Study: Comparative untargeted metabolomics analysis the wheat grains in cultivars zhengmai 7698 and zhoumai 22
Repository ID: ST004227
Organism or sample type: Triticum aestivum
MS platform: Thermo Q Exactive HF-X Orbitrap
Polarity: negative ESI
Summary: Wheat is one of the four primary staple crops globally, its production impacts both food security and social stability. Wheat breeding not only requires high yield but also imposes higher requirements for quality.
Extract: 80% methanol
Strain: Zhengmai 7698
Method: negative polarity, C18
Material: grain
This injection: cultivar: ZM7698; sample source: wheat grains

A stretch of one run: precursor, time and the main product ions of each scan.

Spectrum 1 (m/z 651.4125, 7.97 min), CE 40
63.0562:8 89.9052:6 146.9614:9 161.0512:7 174.9570:18 213.8683:23 213.8940:100 277.9302:8 300.9973:37 304.3601:8 362.7543:8

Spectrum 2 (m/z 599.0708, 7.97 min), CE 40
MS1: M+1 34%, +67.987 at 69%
81.9948:6 119.8957:7 157.0300:9 213.9046:19 213.9300:100 265.1516:9 300.9877:34 404.9833:6 427.8851:7 590.4897:8

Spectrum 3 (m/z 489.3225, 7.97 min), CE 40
120.9622:27 148.9559:100 159.0833:13 204.8569:10 216.9456:26 281.0651:11 284.9313:56 300.9934:88 352.9228:11 445.3388:21 489.3250:88

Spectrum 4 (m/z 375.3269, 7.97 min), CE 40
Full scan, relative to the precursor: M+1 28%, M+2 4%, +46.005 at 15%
81.0334:2 102.9556:4 112.9854:1 122.0375:1 238.9342:1 331.3371:1 333.3165:6 375.3269:100

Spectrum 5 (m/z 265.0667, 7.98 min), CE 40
96.9590:100

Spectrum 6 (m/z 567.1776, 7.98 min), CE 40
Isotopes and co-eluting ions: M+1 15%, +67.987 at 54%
58.9110:11 60.0753:12 90.0858:12 112.9848:100 130.9835:20 158.9781:71 185.0518:13 226.9701:31 268.9515:14 294.9559:18 295.2301:15 300.9734:51 301.0157:29 363.2200:42 486.3226:13 522.6805:12

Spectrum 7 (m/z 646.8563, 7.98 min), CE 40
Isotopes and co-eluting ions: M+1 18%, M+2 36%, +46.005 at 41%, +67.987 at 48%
54.0824:11 62.5301:29 123.3103:11 276.6580:12 300.9936:100

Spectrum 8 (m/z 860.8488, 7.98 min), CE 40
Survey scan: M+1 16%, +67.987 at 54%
216.0457:89 216.0729:100 224.1944:22 272.9818:19 300.9768:36

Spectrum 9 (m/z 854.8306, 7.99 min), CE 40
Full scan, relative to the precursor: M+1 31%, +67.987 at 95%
99.0592:10 109.0523:8 122.1175:10 168.2152:9 300.9843:100 711.6208:26

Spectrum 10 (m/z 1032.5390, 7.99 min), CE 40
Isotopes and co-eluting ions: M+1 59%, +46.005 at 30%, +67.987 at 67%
76.9613:15 215.9310:32 215.9563:100 235.2085:13 300.9758:26 301.0100:21 511.9042:16 606.3546:13 630.0410:14

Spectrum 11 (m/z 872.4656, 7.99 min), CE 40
105.1241:25 300.9713:100 301.0144:72 597.8385:31 710.3215:53 710.4442:36 719.8951:24

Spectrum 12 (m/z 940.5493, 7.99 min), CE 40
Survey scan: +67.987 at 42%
88.5999:32 102.5130:30 105.5190:28 158.1810:34 221.6765:52 221.6976:58 221.7193:43 300.9592:53 301.0125:100 307.4454:29

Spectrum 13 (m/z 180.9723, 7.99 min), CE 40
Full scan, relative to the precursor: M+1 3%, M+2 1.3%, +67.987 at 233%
112.9845:100

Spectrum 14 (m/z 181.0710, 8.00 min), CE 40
112.9846:100 181.0731:6

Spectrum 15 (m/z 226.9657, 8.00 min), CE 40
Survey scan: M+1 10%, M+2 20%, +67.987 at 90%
70.9983:7 86.9934:7 102.9875:11 114.9875:19 130.9826:80 142.9935:8 158.9777:100 163.0007:7 178.9920:11 181.0735:8 206.9900:8

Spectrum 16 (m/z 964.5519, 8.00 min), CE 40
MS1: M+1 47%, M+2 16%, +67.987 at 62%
112.9855:37 116.8943:21 150.1061:24 216.2724:100 300.9800:34 301.0108:28 466.8064:26

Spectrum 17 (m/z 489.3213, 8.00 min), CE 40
120.9616:17 148.9560:100 174.9562:12 180.9680:11 215.1868:31 215.2118:99 216.9469:40 280.8516:11 284.9368:46 300.9798:25 322.9983:11 427.3277:11 469.0052:11 489.3235:83

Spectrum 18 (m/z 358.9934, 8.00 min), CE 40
81.9478:25 87.0082:23 112.9858:79 154.9964:26 215.1493:22 215.1881:100 215.2229:39 250.9939:27 254.9899:31 290.9905:36 291.2003:27 298.9974:44 300.9963:41 318.9860:53 338.9900:45

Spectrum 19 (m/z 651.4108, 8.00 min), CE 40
56.9880:34 146.9615:49 174.9568:100 217.2248:37 225.2057:42 242.9458:40 300.9728:87 357.1461:41 463.2137:36

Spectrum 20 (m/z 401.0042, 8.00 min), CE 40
96.9589:35 112.9858:14 220.8910:9 220.9156:6 265.1480:100 333.1378:20 333.2074:4 340.9998:4 355.1825:7 381.0000:5 400.9986:14

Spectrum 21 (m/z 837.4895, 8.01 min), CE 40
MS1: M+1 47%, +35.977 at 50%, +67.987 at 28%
136.9194:7 168.1044:8 214.0407:100 256.1479:8 279.2365:14 301.0052:18 317.3513:7

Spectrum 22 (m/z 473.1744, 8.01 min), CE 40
88.0262:16 112.9783:16 112.9858:57 159.2070:18 269.2161:61 300.9939:100 331.2032:19 337.2021:71 412.9910:22

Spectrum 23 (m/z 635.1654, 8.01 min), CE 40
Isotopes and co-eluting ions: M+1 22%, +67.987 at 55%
98.9798:14 108.1199:12 287.3404:13 300.9933:100 310.8911:15 324.8341:12

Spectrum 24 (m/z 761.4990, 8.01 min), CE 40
214.1578:100 300.9691:12 301.0081:10 318.3619:7 610.4058:8

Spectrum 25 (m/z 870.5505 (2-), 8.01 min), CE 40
156.8791:48 216.0151:42 221.6950:100 221.7155:55 268.2693:46 291.6194:42 300.9529:72 301.0139:80 301.0291:82 390.2654:46 461.5897:42

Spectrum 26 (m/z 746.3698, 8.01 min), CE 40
78.9584:34 152.9962:27 214.9812:62 215.0074:100 255.2070:21 255.2314:64 256.2396:37 279.2327:97 280.2357:71 284.9739:13 300.9696:23 301.0054:32 327.2815:13 474.9109:14 525.3983:13

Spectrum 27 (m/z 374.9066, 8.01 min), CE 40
81.0335:23 102.9556:70 112.9858:15 122.0362:24 170.9459:8 238.9346:13 331.3384:17 333.3169:100

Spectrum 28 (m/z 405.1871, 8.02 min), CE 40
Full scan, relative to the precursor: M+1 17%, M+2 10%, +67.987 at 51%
112.9846:47 122.0085:8 132.9799:19 198.9243:7 199.0038:7 213.9459:19 213.9714:100 240.9927:12 260.9973:7 269.2126:60 300.9957:28 337.2006:75 344.9874:8 354.9846:9 364.9919:16

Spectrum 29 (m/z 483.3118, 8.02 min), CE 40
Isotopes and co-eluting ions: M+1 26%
53.0286:5 81.0294:6 81.0343:21 120.9622:4 123.0441:98 129.8725:6 142.9502:4 215.7665:40 215.7932:12 255.2357:7 266.2778:5 278.9202:9 279.1669:6 300.9941:14 359.2650:9 483.3132:100

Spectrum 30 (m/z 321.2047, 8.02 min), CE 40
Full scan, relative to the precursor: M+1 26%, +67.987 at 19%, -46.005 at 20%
55.9047:2 85.9235:2 92.9951:2 118.0858:2 139.9190:2 146.9610:4 174.9574:6 204.9904:2 216.9900:2 221.8701:2 252.9906:5 253.2166:17 254.9891:5 260.9993:3 273.0008:2 273.1843:3 281.0077:2 300.9925:11 312.1238:2 321.2051:100

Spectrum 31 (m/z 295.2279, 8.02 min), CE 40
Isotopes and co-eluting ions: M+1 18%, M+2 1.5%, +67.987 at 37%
114.9888:2 130.9825:5 158.9777:8 171.1020:17 195.1387:2 214.9465:6 226.9685:1 277.2172:26 295.2278:100

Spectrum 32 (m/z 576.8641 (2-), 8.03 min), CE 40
94.5200:5 121.8776:4 146.9602:39 149.5242:5 156.8627:6 174.9554:100 217.2715:15 217.2985:25 276.4140:5 300.9898:11 304.9138:79 372.9090:23 485.7937:5

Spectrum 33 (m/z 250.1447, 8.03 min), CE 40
112.9846:54 113.9880:49 159.2043:2 213.8807:30 250.1448:100

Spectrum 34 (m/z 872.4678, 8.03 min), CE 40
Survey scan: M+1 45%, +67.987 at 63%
116.0572:21 233.2186:19 254.2923:20 300.9648:59 301.0085:100 541.0308:23 710.5889:41 710.7087:28

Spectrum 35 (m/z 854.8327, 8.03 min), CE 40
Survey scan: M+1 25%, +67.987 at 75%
70.0551:33 94.0111:33 169.8745:33 219.0884:32 300.9731:100 301.0273:51 397.8062:32 557.7482:39 667.8705:35 685.1050:44 710.4482:34

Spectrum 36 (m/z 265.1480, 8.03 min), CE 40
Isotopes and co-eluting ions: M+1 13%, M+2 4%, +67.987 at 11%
96.9589:74 265.1479:100

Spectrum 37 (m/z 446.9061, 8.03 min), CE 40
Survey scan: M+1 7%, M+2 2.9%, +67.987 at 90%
118.9652:4 146.9603:44 174.9555:100 242.9436:46 301.0058:5 310.9310:7

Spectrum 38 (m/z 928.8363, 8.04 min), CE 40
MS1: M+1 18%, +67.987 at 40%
91.0829:12 299.7421:11 300.9883:100 332.9955:11 395.1116:14 421.7286:11 521.3511:13 710.4058:18 710.5137:14 766.5670:12 918.3700:12

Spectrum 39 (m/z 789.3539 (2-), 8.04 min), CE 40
113.4958:12 130.9962:16 198.3538:17 209.5174:16 215.9347:100 215.9604:46 220.9389:14 230.0244:13 300.9843:36 370.9345:14 521.1476:17 1393.8986:16

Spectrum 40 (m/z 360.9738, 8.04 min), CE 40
54.9422:10 89.0233:100 96.9598:18 112.9852:20 124.8857:8 157.0109:98 252.9921:20 293.1808:17 293.2162:87 301.0102:11 315.1977:26 320.9991:18 340.9907:20

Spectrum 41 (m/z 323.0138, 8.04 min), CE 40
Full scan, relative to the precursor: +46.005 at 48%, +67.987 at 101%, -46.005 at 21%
57.0004:17 96.9598:70 185.0092:22 186.9402:32 199.0007:19 214.9931:21 215.7619:34 216.9919:34 219.0080:22 235.0021:23 239.0127:22 262.9984:61 265.1483:100 283.0059:41 300.9885:37 302.9900:43

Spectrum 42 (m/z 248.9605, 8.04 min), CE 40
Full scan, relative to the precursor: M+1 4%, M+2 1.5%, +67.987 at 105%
112.9845:100

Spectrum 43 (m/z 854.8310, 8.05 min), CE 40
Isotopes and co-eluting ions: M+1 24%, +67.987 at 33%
78.9361:10 166.0001:11 258.0001:13 298.7968:11 300.9941:100 346.7858:10 442.3223:11 445.1886:12 710.9750:21 711.0952:16 798.3325:12

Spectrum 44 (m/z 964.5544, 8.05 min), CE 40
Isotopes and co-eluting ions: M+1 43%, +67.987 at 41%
112.9850:24 126.0159:19 163.0092:24 300.9686:92 301.0130:100 393.3212:23 552.9006:25 711.2581:60

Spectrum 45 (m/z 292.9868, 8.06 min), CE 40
52.9171:7 89.0231:83 96.9588:100 140.9952:7 141.1279:7 157.0108:69 185.1196:21 220.1519:7 221.1564:11 223.1742:8 224.8175:7 244.9861:9 252.9913:13 272.9984:8 275.2068:19 292.9897:36

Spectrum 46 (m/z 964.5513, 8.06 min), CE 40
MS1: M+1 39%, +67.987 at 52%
100.9427:21 258.2808:27 300.9906:100 471.2308:24 719.1540:22

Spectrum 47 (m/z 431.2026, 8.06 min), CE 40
112.9857:39 114.9886:18 130.9831:51 158.9776:100 186.8963:9 217.1048:72 217.2511:9 226.9656:57 294.9557:14 295.2318:38 300.9705:12 301.0049:20 302.0686:10 350.9903:13 363.2174:50 381.8461:11 390.9944:17 410.9952:15

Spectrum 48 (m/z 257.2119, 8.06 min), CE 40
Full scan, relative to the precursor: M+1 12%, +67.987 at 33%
65.0331:4 71.0494:6 96.9461:5 128.9967:6 140.9964:7 169.1604:7 170.9881:5 183.1766:6 188.9996:9 211.2095:19 216.9931:18 227.2550:4 236.9993:13 257.2124:100

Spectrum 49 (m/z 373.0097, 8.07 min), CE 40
83.0713:8 118.9658:16 146.9608:74 159.1242:12 174.9559:100 175.8965:9 208.9773:22 225.0096:41 228.9906:17 236.9496:19 246.2941:9 248.9973:11 264.9890:12 269.0062:12 300.9857:32 304.9138:77 312.9948:11 321.2630:10 332.9994:17 352.9973:21 357.0139:77 358.9976:15

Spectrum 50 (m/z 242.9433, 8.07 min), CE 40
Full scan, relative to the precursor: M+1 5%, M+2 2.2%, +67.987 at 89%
118.9652:14 146.9603:70 174.9555:100

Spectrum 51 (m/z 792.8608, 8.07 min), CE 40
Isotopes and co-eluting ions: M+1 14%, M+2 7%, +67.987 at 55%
63.9596:30 67.0151:33 281.9802:39 300.9824:100 447.8195:39 603.8132:31 664.1530:36

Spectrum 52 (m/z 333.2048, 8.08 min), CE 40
96.9589:45 112.9845:8 265.1478:100 265.2157:8 285.1871:6 300.9917:4 333.2049:92

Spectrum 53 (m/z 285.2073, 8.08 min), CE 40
57.0254:5 59.0130:10 78.9584:17 120.9613:40 148.9566:80 178.9929:13 197.0045:8 213.8182:100 213.8426:12 216.9465:20 216.9894:28 221.1931:7 224.9990:11 244.9885:27 264.9940:34 268.9470:7 285.2115:84

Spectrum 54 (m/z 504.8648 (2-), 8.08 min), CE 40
78.8125:6 80.5759:6 80.6171:6 89.4571:6 136.9322:8 146.9618:8 152.9954:9 160.6684:7 164.9267:52 171.9568:6 173.3035:6 174.9409:6 174.9573:28 214.4634:100 232.9179:24 242.9442:8 279.2371:26 300.9055:19 301.0070:13 514.1340:7

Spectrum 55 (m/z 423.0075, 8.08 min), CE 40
105.1082:14 196.9447:19 218.9846:41 247.1418:20 300.9868:71 310.0266:17 376.3309:100 377.3351:18 383.0009:30 403.0016:19 423.0038:84

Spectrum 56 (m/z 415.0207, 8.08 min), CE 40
85.0258:13 148.9571:18 185.0798:41 278.9169:18 301.0002:100 374.9886:18

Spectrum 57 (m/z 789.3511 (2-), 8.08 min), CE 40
117.7032:42 221.6799:92 221.7021:100 268.6014:43 300.9640:79 301.0139:83 349.7391:40 710.0160:44

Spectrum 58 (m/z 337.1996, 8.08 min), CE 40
96.9602:13 97.0655:5 116.9953:9 132.9798:14 189.1938:5 195.1761:5 200.9688:7 205.1612:5 211.7935:5 212.8582:5 225.2242:7 240.9909:7 251.2047:6 266.9893:9 269.2124:100 276.9947:10 296.9977:12 300.9739:24 301.0164:12 316.9876:14

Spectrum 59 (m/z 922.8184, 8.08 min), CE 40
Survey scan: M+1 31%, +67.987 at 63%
73.9754:15 156.8096:18 159.1841:18 166.8566:17 300.9846:100 531.0294:18 765.8413:17

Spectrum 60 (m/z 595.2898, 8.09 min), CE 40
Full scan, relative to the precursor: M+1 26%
70.9558:9 78.9585:29 112.9854:14 152.9955:46 159.1480:12 195.2224:9 279.2370:33 300.9899:100 321.3218:11 452.9938:13 521.8627:10 595.2902:80

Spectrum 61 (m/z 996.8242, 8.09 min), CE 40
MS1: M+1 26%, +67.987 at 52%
135.8438:19 215.9697:96 215.9963:100 300.9964:61 479.3815:24

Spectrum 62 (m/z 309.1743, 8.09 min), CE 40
92.9952:5 96.9590:41 104.9527:100 110.9744:18 112.9853:15 122.9755:4 146.9614:5 172.9420:5 174.9574:7 202.9935:5 204.9913:11 224.9983:6 240.9352:12 240.9906:8 268.9852:6 288.9909:7 291.1999:8 300.9894:12 309.1752:95

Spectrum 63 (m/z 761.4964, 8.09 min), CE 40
108.8484:12 132.1494:13 195.0684:13 201.9700:11 212.9854:12 221.7929:12 270.9803:12 279.2358:14 295.2317:13 300.9957:100 307.6779:12 710.4471:26
